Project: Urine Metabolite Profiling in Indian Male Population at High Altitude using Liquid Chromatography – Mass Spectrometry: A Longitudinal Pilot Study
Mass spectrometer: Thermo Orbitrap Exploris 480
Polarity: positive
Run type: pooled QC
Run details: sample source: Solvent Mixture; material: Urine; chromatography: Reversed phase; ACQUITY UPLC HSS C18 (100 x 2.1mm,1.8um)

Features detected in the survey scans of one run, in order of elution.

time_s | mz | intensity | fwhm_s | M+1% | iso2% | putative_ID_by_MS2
296 | 313.0855 | 7.0e8 | 5 | 14 | 4 |
296 | 335.0678 | 2.2e7 | 5 | 13 | - |
296 | 208.0430 | 2.1e7 | 5 | 12 | - |
297 | 316.1758 | 2.4e8 | 4 | 16 | 1 | CAR 8:2;O2, C15H25NO6 [M+H]+
297 | 190.0501 | 6.9e7 | 3 | - | - |
297 | 302.1967 | 6.5e7 | 5 | 16 | - | CAR 8:1;O, C15H27NO5 [M+H]+
297 | 192.0658 | 2.3e7 | 4 | 10 | - | C10H10NO3+
299 | 247.1444 | 4.1e8 | 5 | 14 | 1 | Hypaphorine, C14H18N2O2 [M+H]+
299 | 188.0709 | 1.4e8 | 5 | 11 | - |
299 | 105.0336 | 2.5e7 | 3 | - | - |
300 | 190.0501 | 2.9e8 | 5 | 0 | 1 |
300 | 191.0536 | 3.1e7 | 6 | 5 | - |
300 | 368.2300 | 2.8e7 | 4 | 15 | - |
301 | 162.0552 | 4.2e7 | 8 | 8 | - | C9H8NO2+
301 | 288.1811 | 3.7e7 | 5 | 15 | - | C14H26NO5+
302 | 102.1279 | 5.9e7 | 9 | - | - | C6H16N+
303 | 180.0657 | 7.9e8 | 6 | 0 | 1 |
303 | 181.0692 | 7.8e7 | 6 | 3 | - |
303 | 106.0370 | 4.4e7 | 4 | 3 | - |
303 | 300.1811 | 2.0e7 | 4 | 12 | - | C15H26NO5+
304 | 105.0336 | 5.7e8 | 5 | 5 | - |
304 | 134.0603 | 1.9e7 | 8 | 13 | - |
305 | 295.1294 | 2.8e7 | 5 | 17 | - |
305 | 354.1555 | 2.6e7 | 4 | 15 | - | C17H24NO7+
307 | 246.1703 | 4.2e8 | 5 | 13 | - |
308 | 197.1288 | 1.8e7 | 4 | 12 | - | C10H17N2O2+
310 | 102.1279 | 4.9e7 | 18 | - | - | C6H16N+
310 | 245.0925 | 3.7e7 | 5 | 15 | - | C13H13N2O3+
311 | 302.1967 | 2.7e7 | 7 | 18 | - | CAR 8:1;O, C15H27NO5 [M+H]+
312 | 243.1342 | 5.1e8 | 5 | 12 | 1 | C11H19N2O4+
312 | 250.1806 | 3.2e7 | 5 | 18 | - |
312 | 226.1078 | 2.4e7 | 5 | 13 | - |
314 | 346.2231 | 4.1e7 | 4 | 14 | - | CAR 10:1;O2, C17H31NO6 [M+H]+
314 | 316.1759 | 3.1e7 | 5 | 19 | - | CAR 8:2;O2, C15H25NO6 [M+H]+
315 | 129.0660 | 4.9e7 | 6 | 6 | - |
315 | 265.1184 | 3.9e9 | 6 | 14 | 1 | Phenylacetylglutamine, C13H16N2O4 [M+H]+
315 | 130.0501 | 2.7e8 | 5 | 5 | 1 | C5H8NO3+
315 | 248.0921 | 1.9e8 | 6 | 14 | - |
315 | 247.1081 | 1.1e8 | 6 | 14 | 3 |
315 | 529.2302 | 8.9e7 | 6 | 27 | 4 | C26H33N4O8+
